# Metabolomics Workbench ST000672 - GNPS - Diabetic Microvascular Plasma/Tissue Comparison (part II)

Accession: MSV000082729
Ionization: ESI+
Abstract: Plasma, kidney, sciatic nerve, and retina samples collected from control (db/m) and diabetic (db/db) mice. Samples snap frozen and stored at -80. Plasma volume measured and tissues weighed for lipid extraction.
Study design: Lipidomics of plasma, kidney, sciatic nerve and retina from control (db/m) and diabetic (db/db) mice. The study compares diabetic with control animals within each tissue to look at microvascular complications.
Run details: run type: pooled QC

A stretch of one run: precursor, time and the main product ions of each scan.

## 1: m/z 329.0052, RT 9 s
59.0655   7
80.9766   4
88.1142   8
98.9850   97
100.1100   4
102.1276   4
137.0546   5
155.0799   2
165.0397   7
174.9918   37
176.9889   30
233.0590   2
242.1417   4
247.0119   4
251.0023   30
252.9964   46
268.9782   6
269.0348   4
270.1400   6
284.1849   7
311.1911   5
312.1523   2
312.1638   3
312.2021   2
312.2171   2
312.2283   3
312.3318   2
329.0060   100

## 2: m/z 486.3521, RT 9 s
87.0475   3
88.1142   25
100.1171   1
149.0253   1
157.9004   2
217.9658   6
260.0023   4
260.0160   1
261.9571   5
299.1648   1
303.9011   2
305.9267   3
322.0134   5
341.0682   2
363.0287   2
364.8826   1
365.9423   3
365.9969   2
366.0139   2
383.1215   2
413.2645   5
425.9815   3
486.3496   100

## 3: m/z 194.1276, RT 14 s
58.0661   7
77.0369   5
107.0451   42
110.0634   2
135.0381   100
135.0862   4
152.0766   2
152.1106   1

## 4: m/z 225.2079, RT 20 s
60.0839   6
88.1139   19
102.1286   100
109.0800   1
123.0517   1
124.0494   2
127.0860   2
138.0934   2
141.0642   3
142.0957   3
149.0200   1
150.0282   3
151.0274   4
151.0560   3
155.0857   2
161.1314   2
165.0708   2
166.0853   4
169.0997   2
179.0490   3
179.1436   1
183.0763   3
183.1170   4
207.0462   5
207.0995   2
207.1335   2
208.0698   2
225.2093   28

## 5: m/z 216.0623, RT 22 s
62.0628   4
67.0554   3
69.0723   3
83.0896   5
93.0714   3
100.0745   2
107.0846   3
109.1042   3
135.0791   2
135.1157   5
152.1450   10
153.1273   4
156.1113   3
157.0289   4
170.1546   5
180.1375   18
181.0849   4
181.1241   5
198.0423   2
198.0553   8
198.0903   4
198.1499   66
198.9918   15
199.1089   4
199.1323   6
199.1499   4
199.1758   3
216.0646   100

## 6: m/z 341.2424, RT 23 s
88.9774   4
123.1146   5
152.0632   5
154.0645   5
165.0678   4
176.8764   8
176.9909   17
198.9760   16
208.0975   9
208.9337   4
229.0422   5
243.0832   8
250.1375   7
253.1187   7
259.0185   5
259.0555   5
259.0835   12
259.1204   6
259.1349   8
279.9572   8
280.9477   4
280.9665   25
281.0544   4
281.1292   14
281.1860   13
323.2321   11
324.1693   6
341.2444   100

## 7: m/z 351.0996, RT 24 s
104.9938   16
154.1191   1
186.9957   20
202.9785   1
208.9314   1
230.9577   2
268.9987   42
269.0261   1
269.0720   4
269.1148   3
291.0823   1
333.2069   1
334.2086   19
351.0994   100

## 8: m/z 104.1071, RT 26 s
58.0688   18
59.0762   2
59.0818   1
60.0840   25
61.0526   1
104.1095   100

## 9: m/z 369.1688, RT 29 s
60.0515   5
77.0434   5
88.1123   8
105.0682   29
119.0491   2
197.1255   6
296.1621   5
308.9546   13
309.1283   5
334.2108   3
352.2464   23
369.1644   100

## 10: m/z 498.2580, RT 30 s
88.1143   3
95.0647   43
101.0635   4
112.0858   100
345.2289   26
378.1342   14
416.2003   29
416.2253   32
465.2889   57

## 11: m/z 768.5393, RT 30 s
293.1859   1
302.1867   2
375.0672   2
376.2592   100
393.2858   79
751.5103   18
768.5364   21

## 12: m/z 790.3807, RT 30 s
105.0709   7
121.0658   3
147.0652   1
267.1236   7
281.1027   2
369.1713   2
387.1811   100
404.2079   56
414.2163   18
415.2180   19
790.3773   23

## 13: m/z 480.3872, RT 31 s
102.1297   9
103.1262   2
103.1344   3
104.1359   2
202.2242   3
375.1425   4
376.2615   2
398.2397   100
480.3849   93

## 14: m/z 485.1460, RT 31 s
58.0701   2
98.9764   5
99.0954   10
124.9909   9
185.0136   10
201.0230   1
245.0482   4
305.0607   4
365.0722   1
365.0839   3
365.1041   4
425.1237   23
425.1441   10
485.1467   100

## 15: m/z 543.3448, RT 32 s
58.0666   2
129.0998   3
140.1437   11
157.0939   5
157.1363   3
157.1686   100
168.1120   5
409.1454   4
409.1680   11
409.1937   2
437.1767   2
437.1956   6
543.3412   33

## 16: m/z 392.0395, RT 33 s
85.0257   6
85.0328   8
88.1110   12
93.0696   4
95.0829   3
105.0763   6
149.0237   52
150.0258   30
167.0305   12
189.1518   9
271.9413   12
292.2217   4
308.2029   7
309.2358   4
320.9050   4
374.2448   16
375.1497   12
375.2474   35
375.2620   8
376.2608   100

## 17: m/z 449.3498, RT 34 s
74.0983   14
376.2616   12
432.1857   2
432.2288   1
449.3492   100

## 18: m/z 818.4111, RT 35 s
105.0709   2
119.0848   11
121.0643   1
135.0805   3
267.1244   3
281.1375   5
369.1710   1
387.1804   26
397.1980   1
404.2048   15
413.8982   1
415.2126   100
432.2367   50
818.4061   35

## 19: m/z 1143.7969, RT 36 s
376.2593   62
393.2856   100
751.5093   32
768.5359   91
1143.7885   28

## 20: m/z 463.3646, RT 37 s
88.1135   64
376.2598   11
463.3640   100

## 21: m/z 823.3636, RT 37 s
409.1624   27
437.1940   100
823.3668   28

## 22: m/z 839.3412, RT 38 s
88.1127   3
425.1344   4
453.1675   16
463.3646   84
464.3680   100
839.3438   3

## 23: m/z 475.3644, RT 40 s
59.0635   2
100.1129   6
119.0858   1
292.2050   1
293.1883   1
302.1889   2
376.2606   72
415.2126   2
416.2169   2
475.3644   100

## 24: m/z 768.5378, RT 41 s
376.2601   100
393.2871   60
751.5121   12
768.5403   21

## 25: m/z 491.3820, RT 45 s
57.0721   2
83.0878   1
100.1118   8
102.1303   5
116.1462   2
207.1119   5
224.1450   4
290.1942   1
308.1964   35
351.1254   2
374.2456   23
374.2809   4
392.2546   100
404.2886   2
431.2175   2
435.2378   1

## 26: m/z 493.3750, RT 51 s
59.0639   2
88.1150   1
102.1288   23
184.0671   1
251.0505   1
307.1071   1
308.1208   1
351.1345   8
364.1800   2
369.1265   1
369.1493   1
392.1581   2
392.2531   2
394.2617   2
411.1552   1
419.2335   1
420.2367   1
433.1060   1
433.1343   8
476.2921   4
476.3170   1
491.8103   1
493.3740   100

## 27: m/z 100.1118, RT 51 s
53.0420   3
54.9867   2
55.0578   100
58.0683   2
59.0652   1
83.0876   82
100.1141   94

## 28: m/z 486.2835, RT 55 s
88.1150   14
100.1126   17
366.1618   1
399.2327   2
469.1828   3
486.2864   100

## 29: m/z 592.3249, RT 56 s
88.1121   31
133.0908   5
412.3416   3
495.3876   21
512.4213   100

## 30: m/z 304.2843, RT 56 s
57.0738   15
88.1125   7
88.1228   5
91.0571   2
99.0425   5
101.0564   3
111.1207   3
113.0587   100
121.1092   9
122.0824   24
157.0981   26
175.0270   10
212.2279   8
212.2485   15
220.1237   23
244.1213   24
256.2599   27
286.2610   31
287.1453   13
287.1637   18
287.2089   74
287.2314   4

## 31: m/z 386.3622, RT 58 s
59.0607   3
60.0875   1
74.0982   8
88.0794   7
88.1138   100
109.1021   2
170.1845   4
236.1743   2
289.2730   6
289.2802   2
328.2134   4
338.2674   4
350.2748   5
368.2753   14
369.1127   3
369.1267   4
386.3566   32

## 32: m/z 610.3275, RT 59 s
100.1121   7
215.0521   2
221.0922   1
281.0540   3
333.1180   2
355.0711   2
393.1446   11
433.1812   1
490.2173   1
511.2264   41
610.3264   100

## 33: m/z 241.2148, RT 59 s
54.9902   11
71.9491   2
84.0829   3
98.9757   100
140.0025   58
157.1248   1
158.9989   18
159.0334   19
162.9849   1
180.9803   44
181.0257   21
195.1026   2
199.1431   2
200.0265   6
200.0611   11
224.1184   3
241.2117   7

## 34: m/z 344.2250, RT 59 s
77.0387   1
98.9862   22
152.0602   6
153.0661   3
161.0939   1
164.0760   2
174.9915   14
215.0240   10
217.2019   1
226.0771   3
228.0903   2
229.0997   2
233.0294   2
233.0457   5
251.0011   15
251.0461   10
295.2206   1
309.2365   2
326.0422   3
327.0070   46
327.0765   100
327.1876   7
327.2076   14
327.2398   2

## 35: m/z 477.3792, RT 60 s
60.0877   1
88.1137   1
102.1273   20
123.0446   1
194.9962   1
336.2574   6
419.2137   2
459.2565   6
477.3796   100

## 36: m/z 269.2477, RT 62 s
59.0635   78
73.0310   39
85.0386   31
109.0996   53
123.1222   100
125.0802   13
127.0930   38
127.1093   38
133.0997   97
135.1134   26
143.0685   13
144.1560   41
149.0968   14
158.1532   57
227.1116   85
251.1926   54
251.2346   36

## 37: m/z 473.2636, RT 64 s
59.0618   15
400.2222   11
414.9461   7
473.2703   100

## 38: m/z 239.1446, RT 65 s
59.0545   20
84.0829   17
89.0630   16
105.0343   57
109.0332   7
109.0446   14
110.0246   100
127.0475   27
128.0337   11
137.0411   16
152.0634   4
152.0739   25
154.0855   4
155.0445   27
161.0084   4
163.0742   85
170.0711   13
170.0809   20
180.9722   18
197.0869   17
197.1030   45

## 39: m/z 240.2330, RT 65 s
55.0543   1
55.0589   4
67.0590   1
73.0277   2
73.0367   1
79.0561   2
81.0742   2
83.0824   5
85.0407   10
114.0331   2
120.0851   2
127.0871   24
139.0760   4
149.0362   1
155.1083   1
158.1535   58
158.1771   3
195.1162   7
195.1329   6
198.0895   5
198.1263   2
223.1170   14
223.1545   11
240.2316   100

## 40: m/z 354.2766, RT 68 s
74.0963   2
88.1144   100
137.0927   6
312.9270   8
337.2421   24
354.2799   100

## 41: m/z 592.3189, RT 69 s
59.0635   3
83.0833   5
100.1174   4
532.2764   6
592.3163   100

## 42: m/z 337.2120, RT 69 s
59.0632   94
84.0842   4
88.1230   4
216.9467   24
236.1074   6
236.1518   13
254.1383   3
254.1496   2
278.1151   7
279.0845   2
337.2105   100

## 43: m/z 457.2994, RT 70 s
59.0618   12
88.1146   23
292.9713   3
319.1942   11
337.2118   23
397.1679   12
397.2334   8
457.3048   100

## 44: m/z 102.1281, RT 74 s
53.0079   1
57.0740   1
58.0667   1
60.0478   49
60.0841   24
74.0978   1
102.1295   100

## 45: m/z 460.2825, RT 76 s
74.0986   1
100.1142   1
105.0688   1
288.2718   16
306.2864   17
386.2401   2
442.2555   9
442.2733   5
460.2876   100

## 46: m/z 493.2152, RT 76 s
102.1294   56
251.0558   36
339.2839   21
364.1722   60
375.1382   44
413.3263   93
475.2864   25
476.3016   38
493.2214   100

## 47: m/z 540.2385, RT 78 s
192.9578   6
343.1862   10
343.2014   19
405.1461   26
479.1885   100
479.2191   3
523.2185   73
540.2380   13

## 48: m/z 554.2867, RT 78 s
100.1137   1
103.0404   2
107.0830   1
117.0735   4
119.0892   1
141.0834   3
145.1008   2
155.0889   3
339.2919   3
353.1869   3
354.2813   3
355.0620   1
371.0925   1
413.2669   100
445.2940   2
492.1588   2
542.3191   2
554.2838   91

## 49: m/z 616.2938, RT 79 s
88.1136   34
556.1935   10
557.1571   23
557.1712   5
599.2681   10
616.2933   100

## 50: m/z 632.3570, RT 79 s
100.1142   4
102.1320   1
119.0854   8
573.1470   1
573.1798   31
615.1979   7
615.2399   16
632.3551   100

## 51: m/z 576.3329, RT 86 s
88.1135   33
133.0870   1
165.0878   1
177.1169   1
455.1873   14
459.2547   2
479.3836   5
489.2142   10
496.4057   8
496.4239   2
496.4424   5
514.2037   3
514.2171   4
516.2303   8
516.2493   3
540.2361   1
576.3347   100
